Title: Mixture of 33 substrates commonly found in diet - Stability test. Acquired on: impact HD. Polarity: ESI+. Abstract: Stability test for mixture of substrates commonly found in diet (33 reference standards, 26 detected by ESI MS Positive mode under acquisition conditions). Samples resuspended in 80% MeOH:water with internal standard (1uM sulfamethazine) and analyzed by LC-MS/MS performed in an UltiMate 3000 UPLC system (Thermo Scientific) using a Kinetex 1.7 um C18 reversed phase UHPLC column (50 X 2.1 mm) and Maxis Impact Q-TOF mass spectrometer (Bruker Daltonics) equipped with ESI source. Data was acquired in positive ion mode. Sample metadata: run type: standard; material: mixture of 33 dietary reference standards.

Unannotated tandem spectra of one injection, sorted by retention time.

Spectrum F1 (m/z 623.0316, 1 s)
269.937 5
287.948 5
289.944 7
331.956 14
351.961 11
353.957 7
393.971 25
413.978 18
415.974 17
455.988 22
457.985 7
475.994 23
477.989 42
478.988 5
540.006 99
541.009 12
558.017 41
623.032 100

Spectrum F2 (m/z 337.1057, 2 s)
101.951 28
119.961 33
134.957 4
137.971 12
155.983 9
170.961 4
179.964 36
180.968 4
196.965 4
197.976 100
198.985 8
215.986 68
217.982 7
257.972 4

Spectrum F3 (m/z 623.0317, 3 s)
289.943 5
331.955 11
333.952 4
351.962 7
353.956 5
393.971 20
413.976 12
415.973 12
455.988 15
457.982 5
475.995 19
477.990 36
478.990 4
540.006 86
541.010 9
558.017 32
559.020 5
623.032 100

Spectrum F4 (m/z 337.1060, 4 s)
101.951 53
119.962 44
137.972 19
155.983 17
164.941 6
178.952 7
179.966 60
196.956 6
197.975 93
199.970 12
200.957 5
215.987 100
216.989 7
219.976 4
234.005 5
257.977 10
275.990 5
337.111 6

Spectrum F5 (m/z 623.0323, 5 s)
287.948 4
289.944 6
291.940 4
329.957 4
331.955 8
351.961 6
393.971 19
413.977 12
415.973 13
455.988 17
457.984 4
475.993 21
477.991 33
478.988 4
540.006 92
541.007 11
558.016 30
623.032 100

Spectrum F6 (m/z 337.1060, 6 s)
101.951 44
119.963 22
137.972 10
155.984 16
179.965 40
181.983 3
182.951 3
196.957 4
197.976 75
198.984 5
199.974 6
200.974 4
215.986 100
216.986 7
217.983 5
257.981 3
275.991 9

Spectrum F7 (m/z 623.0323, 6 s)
287.947 4
289.945 5
331.956 10
351.962 8
353.957 4
373.965 4
393.971 18
413.977 14
415.971 13
455.987 18
457.983 6
475.994 19
477.990 37
478.991 4
540.006 85
541.009 10
558.017 32
623.032 100

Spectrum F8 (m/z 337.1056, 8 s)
101.950 42
119.962 14
137.973 24
155.983 5
164.940 4
178.946 4
179.966 64
197.975 83
198.987 8
199.974 5
200.963 6
215.986 100
216.987 9
217.985 15
257.982 10
275.991 5
337.103 6

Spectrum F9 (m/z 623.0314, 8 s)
289.945 5
329.958 4
331.954 9
351.961 7
353.956 4
393.972 16
395.968 4
413.977 12
415.974 10
455.987 16
457.985 5
475.995 20
477.989 34
478.986 4
540.006 85
541.010 9
558.016 30
623.032 100

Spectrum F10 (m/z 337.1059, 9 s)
71.953 5
101.951 45
119.961 27
137.973 9
155.981 17
168.966 4
179.966 24
181.959 6
182.955 7
197.975 94
199.970 11
200.960 5
215.987 100
217.984 7
257.978 8
275.989 4
276.980 5
337.106 7

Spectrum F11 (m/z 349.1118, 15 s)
144.948 16
145.950 6
146.947 100
148.946 4
167.022 5
188.939 4
190.936 22
192.963 7
208.949 41
209.948 5
210.034 5
210.977 5
211.016 5
349.112 69

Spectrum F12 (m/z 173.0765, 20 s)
95.010 28
102.039 13
113.072 23
116.007 9
125.011 7
129.050 13
173.075 100

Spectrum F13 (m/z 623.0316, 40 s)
289.943 6
329.958 4
331.954 9
351.962 8
353.955 4
393.972 17
413.977 11
415.973 13
455.988 15
457.984 5
475.993 19
477.989 30
478.988 4
540.006 84
541.008 12
558.017 30
623.032 100

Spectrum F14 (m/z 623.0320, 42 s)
289.945 3
290.929 4
291.940 4
331.955 8
351.962 8
353.958 4
393.972 16
395.967 4
413.978 10
415.973 11
455.987 16
457.985 4
475.996 16
477.990 31
540.006 81
541.008 8
558.016 29
623.033 100

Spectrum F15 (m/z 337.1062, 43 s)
101.952 36
119.962 21
134.956 5
137.972 13
155.984 5
178.945 5
179.966 51
196.956 9
197.977 91
199.971 13
200.963 6
215.986 100
216.995 8
231.037 5
247.019 6
258.989 6

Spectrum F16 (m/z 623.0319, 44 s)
289.945 4
291.940 4
331.955 11
351.962 7
353.957 4
393.972 15
413.976 12
415.973 12
455.988 15
457.984 5
475.994 20
477.990 34
478.987 4
540.007 88
541.008 10
558.017 35
559.021 4
623.032 100

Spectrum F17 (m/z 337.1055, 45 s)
101.951 44
119.962 16
134.956 5
137.973 11
155.982 8
164.941 4
178.951 6
179.966 41
182.951 6
196.958 7
197.975 70
198.976 9
199.974 6
200.964 5
215.986 100
216.989 5
257.978 7
275.988 4

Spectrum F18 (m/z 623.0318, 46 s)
289.945 5
331.955 9
351.960 8
353.957 5
393.972 14
413.979 13
415.973 13
455.988 16
457.984 5
475.995 17
477.990 34
478.986 5
540.006 80
541.007 9
558.017 28
559.019 4
623.032 100

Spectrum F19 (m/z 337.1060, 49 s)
101.951 51
119.964 22
137.972 7
155.983 4
173.992 4
179.965 65
182.953 4
196.956 7
197.976 89
198.985 4
199.970 8
200.960 9
215.986 100
216.984 4
217.985 17
257.982 12
275.988 8
276.954 4

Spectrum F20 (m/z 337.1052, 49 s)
101.952 41
119.962 23
134.957 6
137.972 20
155.982 16
164.944 4
174.989 4
179.967 23
182.950 4
196.958 4
197.975 75
198.984 5
215.986 100
216.987 4
217.983 8
218.984 4
258.957 3

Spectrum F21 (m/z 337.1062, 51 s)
98.977 4
101.951 60
119.961 28
137.971 15
152.970 4
155.982 14
179.966 28
182.950 5
196.958 5
197.975 100
198.978 8
199.972 10
201.966 5
215.985 90
216.986 5
217.983 6
257.981 6
275.990 9

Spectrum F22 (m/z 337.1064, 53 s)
101.952 48
119.960 23
134.953 6
137.972 10
151.928 5
164.935 5
179.965 65
182.958 9
197.975 100
198.980 16
199.973 9
200.964 5
215.986 100
216.991 5
217.983 7
257.971 7
258.988 5
337.106 7

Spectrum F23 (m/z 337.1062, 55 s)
101.952 43
119.963 20
134.957 4
137.971 10
155.985 9
179.966 38
197.977 94
199.970 5
200.962 6
215.986 100
216.994 4
217.984 5
257.980 10
261.127 4
275.988 4
276.995 5
337.109 4

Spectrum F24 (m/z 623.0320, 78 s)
289.944 6
331.954 9
351.960 7
353.955 4
393.972 16
413.980 14
415.974 13
455.989 16
457.986 5
475.994 19
477.990 38
478.984 4
540.007 85
541.008 11
558.016 33
623.032 100

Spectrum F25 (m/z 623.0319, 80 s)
289.943 6
331.955 10
351.961 8
353.958 4
373.965 4
393.971 18
395.970 4
413.977 13
415.974 11
455.988 15
457.984 5
475.994 19
477.990 36
540.007 87
541.008 9
558.017 31
559.020 4
623.032 100

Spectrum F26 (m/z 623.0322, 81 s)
289.945 5
331.956 8
351.960 7
353.956 4
393.971 17
413.977 12
415.974 11
455.987 17
457.982 6
475.995 20
477.991 34
540.006 88
541.010 10
558.017 32
559.020 4
623.032 100

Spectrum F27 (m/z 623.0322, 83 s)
269.937 4
289.944 6
290.928 4
331.954 9
351.962 7
353.955 5
393.971 18
413.977 12
415.974 14
455.988 17
457.983 5
475.994 20
477.990 34
478.990 4
540.006 83
541.008 11
558.017 29
623.031 100

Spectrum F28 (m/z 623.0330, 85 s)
289.945 5
290.929 4
331.955 9
351.961 7
393.971 16
413.978 12
415.974 13
455.988 18
457.984 6
475.994 18
477.990 33
540.006 88
541.008 9
558.017 32
623.033 100

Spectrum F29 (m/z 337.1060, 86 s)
90.952 5
101.951 55
119.963 25
134.960 6
137.975 7
155.981 4
178.951 6
179.966 36
197.976 100
198.978 6
199.968 7
200.963 5
215.985 99
217.984 8
219.977 4
337.107 9

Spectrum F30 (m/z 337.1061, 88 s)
101.951 31
119.962 12
123.953 4
134.962 7
137.972 12
155.982 13
179.965 46
196.958 7
197.976 64
198.976 4
199.975 6
201.967 4
215.986 100
217.984 11
257.982 9
337.110 6

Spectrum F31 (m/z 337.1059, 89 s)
101.951 34
119.962 28
137.971 14
155.983 5
164.937 5
174.984 4
178.949 7
179.964 36
197.976 71
198.981 7
199.972 5
215.985 100
216.992 5
230.132 4
233.996 5
257.977 9
275.991 5
337.107 9

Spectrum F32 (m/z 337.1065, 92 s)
101.950 24
119.960 15
137.974 10
155.981 24
164.946 5
179.965 35
196.960 5
197.975 81
199.971 8
200.963 5
201.968 4
215.985 100
217.000 5
217.986 7
275.988 5
337.108 13

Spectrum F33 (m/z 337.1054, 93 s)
101.951 44
119.962 14
137.970 10
155.984 9
164.943 4
178.951 4
179.966 44
182.951 5
196.921 4
197.975 74
198.980 5
199.970 8
200.961 6
215.987 100
217.981 10
257.975 7
259.979 5
275.989 7

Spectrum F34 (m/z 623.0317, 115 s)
289.944 7
291.938 4
331.954 10
351.963 7
353.960 5
393.972 19
395.967 4
413.977 13
415.974 13
455.987 16
457.983 6
475.994 19
477.990 38
478.991 5
540.006 86
541.010 11
558.016 32
623.032 100

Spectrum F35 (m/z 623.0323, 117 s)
289.943 6
329.957 4
331.955 10
351.962 8
353.956 4
393.972 18
395.967 4
413.976 13
415.974 13
455.986 16
457.982 5
475.993 16
477.989 31
478.986 5
540.006 92
541.008 10
558.018 35
623.032 100

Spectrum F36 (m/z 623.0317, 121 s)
269.938 5
331.955 7
351.959 5
353.958 4
393.970 17
413.977 12
415.975 13
455.988 15
457.982 5
475.995 19
477.990 29
478.987 4
540.006 81
541.009 9
558.018 29
623.032 100

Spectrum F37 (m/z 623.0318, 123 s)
269.938 4
289.945 5
291.940 4
331.954 9
351.960 6
353.957 4
393.970 17
413.978 13
415.971 11
455.988 15
457.984 5
475.994 20
477.990 35
478.989 5
540.007 80
541.010 11
558.018 33
623.032 100

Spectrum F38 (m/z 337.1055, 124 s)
101.951 23
119.962 15
134.959 3
137.971 4
155.984 7
164.939 3
179.966 34
197.976 87
200.963 6
215.986 100
216.987 3
217.985 4
233.998 3
258.988 4
265.956 4

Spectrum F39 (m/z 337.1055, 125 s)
101.951 51
119.963 25
137.972 16
154.943 6
155.982 12
173.990 5
179.965 55
182.952 4
196.957 9
197.976 100
198.983 7
199.968 4
215.986 100
216.994 7
217.985 8
257.981 13
273.028 5

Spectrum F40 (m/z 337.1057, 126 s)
101.951 62
118.946 4
119.962 17
137.971 15
155.979 9
179.966 37
181.963 5
195.092 4
196.954 7
197.975 89
198.978 6
199.972 7
200.962 8
215.986 100
216.989 5
217.983 6
257.979 5
275.990 6

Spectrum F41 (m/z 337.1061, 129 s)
101.951 29
119.962 17
137.973 20
155.980 5
178.954 3
179.966 32
182.948 4
197.976 100
198.973 4
200.962 4
215.987 89
216.992 8
217.982 7
257.980 4
275.989 4
337.106 6

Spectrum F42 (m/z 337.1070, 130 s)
101.951 61
119.961 26
137.970 8
155.985 11
179.967 36
182.952 9
197.975 96
198.954 6
198.978 5
215.986 100
216.989 6
257.982 8
275.989 4
337.109 8

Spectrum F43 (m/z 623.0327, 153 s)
289.943 5
290.928 4
317.067 6
331.956 8
351.960 7
393.971 18
413.977 10
415.972 11
455.988 14
457.984 6
475.994 18
477.989 32
478.986 4
540.006 85
541.010 9
558.016 31
559.018 5
623.032 100

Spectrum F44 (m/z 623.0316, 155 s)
287.950 4
289.943 4
317.067 7
331.956 7
333.949 4
351.959 7
353.956 4
393.971 14
413.979 10
415.973 10
455.988 15
457.984 6
475.994 17
477.990 32
540.006 79
541.009 9
558.016 30
623.032 100

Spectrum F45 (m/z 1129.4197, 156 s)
377.147 100
378.150 16
379.151 2
399.128 13
400.132 2

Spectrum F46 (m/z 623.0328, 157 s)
287.946 4
289.944 5
331.954 8
351.960 6
353.957 4
393.970 16
395.968 4
413.977 9
415.973 11
455.988 14
475.994 17
477.988 31
540.006 81
541.011 9
558.016 31
623.032 100

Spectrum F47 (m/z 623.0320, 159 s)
289.944 5
331.956 8
351.961 6
353.958 5
393.971 15
413.978 10
415.973 10
455.989 15
457.985 4
475.992 16
477.991 28
540.006 83
541.009 9
558.016 25
623.033 100

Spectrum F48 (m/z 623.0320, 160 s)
287.056 5
289.944 6
291.938 4
331.955 10
351.960 8
373.964 4
393.971 20
413.978 12
415.972 10
455.986 16
457.983 5
475.995 17
477.989 34
478.989 4
540.006 85
541.008 11
558.018 32
623.032 100

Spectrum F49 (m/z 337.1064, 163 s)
101.950 50
111.044 6
119.964 19
137.025 14
137.973 16
139.041 6
152.969 6
155.982 13
179.965 48
180.969 7
181.958 6
196.040 20
197.976 75
198.980 8
215.987 100
217.984 10
255.063 8
259.976 7

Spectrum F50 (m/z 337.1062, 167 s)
101.951 36
119.962 23
137.022 5
137.971 13
155.982 11
179.965 56
180.972 7
196.043 4
197.976 90
198.915 7
198.981 6
199.974 8
215.985 100
217.984 6
218.988 4
257.977 8
275.994 5
337.111 4

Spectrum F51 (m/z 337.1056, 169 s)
101.951 29
119.963 12
137.970 14
145.030 9
155.982 13
164.941 5
177.056 17
179.965 37
197.976 57
198.982 6
199.008 5
199.974 5
215.987 100
216.986 5
217.983 6
258.989 5
281.099 6
337.102 11

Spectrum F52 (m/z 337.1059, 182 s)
101.951 41
119.962 14
137.972 17
155.983 14
179.965 53
197.975 99
198.983 9
199.974 4
200.962 15
215.986 100
216.986 4
217.985 8
257.979 9
258.992 7

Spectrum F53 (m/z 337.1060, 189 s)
101.951 49
119.961 16
137.972 19
155.983 12
164.941 5
179.968 27
197.976 93
199.974 5
200.964 7
215.986 100
217.982 6
337.108 11

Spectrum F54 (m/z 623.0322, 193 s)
233.080 9
289.943 5
331.954 7
351.961 5
393.971 13
413.979 10
415.971 9
455.987 12
457.985 4
475.994 16
477.990 29
540.006 76
541.009 11
558.019 28
623.032 100

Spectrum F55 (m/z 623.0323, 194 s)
289.944 7
331.955 8
333.950 4
351.961 7
353.956 5
393.970 14
413.977 12
415.973 13
455.988 18
475.994 18
477.989 32
540.007 85
541.010 10
558.017 33
559.017 4
623.032 100

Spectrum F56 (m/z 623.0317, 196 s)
289.944 5
331.954 8
351.960 6
353.956 4
393.971 16
413.976 11
415.973 9
455.988 12
457.982 5
475.995 18
477.988 32
540.007 87
541.012 9
558.017 32
623.032 100

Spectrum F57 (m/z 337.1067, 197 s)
101.952 40
119.961 20
137.970 17
155.982 7
179.965 36
197.977 68
198.983 9
199.969 7
200.959 6
215.986 100
216.989 4
225.115 6
257.984 4
259.985 4
337.108 12

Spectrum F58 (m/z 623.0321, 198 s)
107.968 6
287.946 4
289.945 3
331.955 7
351.961 6
353.956 4
393.972 15
413.978 9
415.974 9
455.990 12
457.986 3
475.994 17
477.990 29
540.007 75
541.010 8
558.017 27
559.021 3
623.032 100

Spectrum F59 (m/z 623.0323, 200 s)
289.943 6
331.956 8
351.960 7
393.972 17
413.978 11
415.974 11
455.988 12
457.983 4
475.994 17
477.990 35
540.007 85
541.007 9
558.017 29
623.032 100

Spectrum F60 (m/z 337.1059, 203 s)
95.055 6
101.951 43
107.049 17
119.961 17
123.043 12
137.023 4
137.972 12
155.983 11
163.039 15
179.965 38
197.975 73
198.981 6
215.985 100
216.987 5
217.988 5
257.081 35
257.984 6
258.991 5

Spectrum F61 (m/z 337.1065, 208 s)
101.951 41
119.962 25
137.973 12
164.946 5
179.965 43
197.976 95
215.985 100
216.988 7
257.977 6
275.994 6
277.997 4

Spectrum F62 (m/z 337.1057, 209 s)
101.951 56
119.960 21
137.971 15
155.982 11
179.965 36
181.961 5
197.976 96
200.961 8
215.986 100
217.986 13
275.986 6
303.057 6
335.148 7
337.104 10

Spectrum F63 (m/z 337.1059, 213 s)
101.951 54
119.961 31
137.970 13
155.982 8
159.116 6
165.057 6
179.966 34
197.975 99
200.963 6
215.987 100
257.980 10
275.994 8

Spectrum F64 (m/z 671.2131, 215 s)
139.042 6
145.031 6
151.040 41
151.071 4
152.046 10
165.055 6
177.056 55
177.090 5
181.051 12
219.066 18
245.084 8
285.076 8
285.112 16
287.057 5
303.089 100
304.095 10
369.133 21
370.137 4

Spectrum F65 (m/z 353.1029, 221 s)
107.050 34
123.044 14
150.032 22
150.952 11
151.042 8
160.053 13
168.964 5
169.048 7
177.055 8
187.039 7
236.091 7
282.090 8
309.073 5
321.070 8
337.073 16
338.079 6
339.080 7
353.102 100

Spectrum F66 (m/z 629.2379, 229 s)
261.111 100
262.114 15
391.116 16
392.119 7
393.124 3

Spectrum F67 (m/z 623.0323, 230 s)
289.943 5
331.954 7
351.962 6
353.956 4
393.971 15
413.977 12
415.974 10
455.989 14
457.984 6
475.994 16
477.989 32
478.989 4
540.006 76
541.008 8
558.017 27
623.032 100

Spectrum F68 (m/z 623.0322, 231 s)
287.949 5
289.945 6
331.955 8
351.960 7
353.955 4
393.972 16
395.968 4
413.977 12
415.973 13
455.987 15
457.984 5
475.995 19
477.989 31
540.007 84
541.008 10
558.018 29
623.032 100

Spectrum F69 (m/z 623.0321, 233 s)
289.944 5
331.955 9
351.960 6
353.956 6
393.972 16
413.978 12
415.973 12
455.989 17
475.994 19
477.989 30
478.992 4
540.007 89
541.009 10
558.016 31
623.032 100

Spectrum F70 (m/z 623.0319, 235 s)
289.944 6
291.938 4
329.959 4
331.955 7
351.960 6
353.955 4
393.972 16
413.978 11
415.973 12
455.989 14
457.982 4
475.994 18
477.990 31
540.007 81
541.008 10
558.017 29
559.022 4
623.032 100

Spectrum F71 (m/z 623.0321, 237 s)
289.945 5
290.929 4
331.954 10
351.961 7
373.964 4
393.971 20
395.966 4
413.976 13
415.974 11
455.987 15
457.983 5
475.994 17
477.990 32
540.007 82
541.011 10
558.017 30
559.019 4
623.032 100

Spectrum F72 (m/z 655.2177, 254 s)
151.039 10
151.074 15
161.060 9
175.076 15
177.055 100
178.059 10
181.051 9
219.066 15
245.082 29
253.089 10
259.100 5
285.114 94
286.119 17
287.096 7
299.127 5
369.136 93
370.139 25
371.138 8

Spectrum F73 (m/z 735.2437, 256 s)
137.062 3
145.030 14
177.056 100
178.059 13
219.066 5
285.112 4
325.115 2
339.124 2
367.117 2

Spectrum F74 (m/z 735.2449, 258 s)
107.968 4
145.029 14
149.017 3
177.056 100
178.059 10
192.945 4
219.067 15
339.123 4
367.120 5
622.033 4
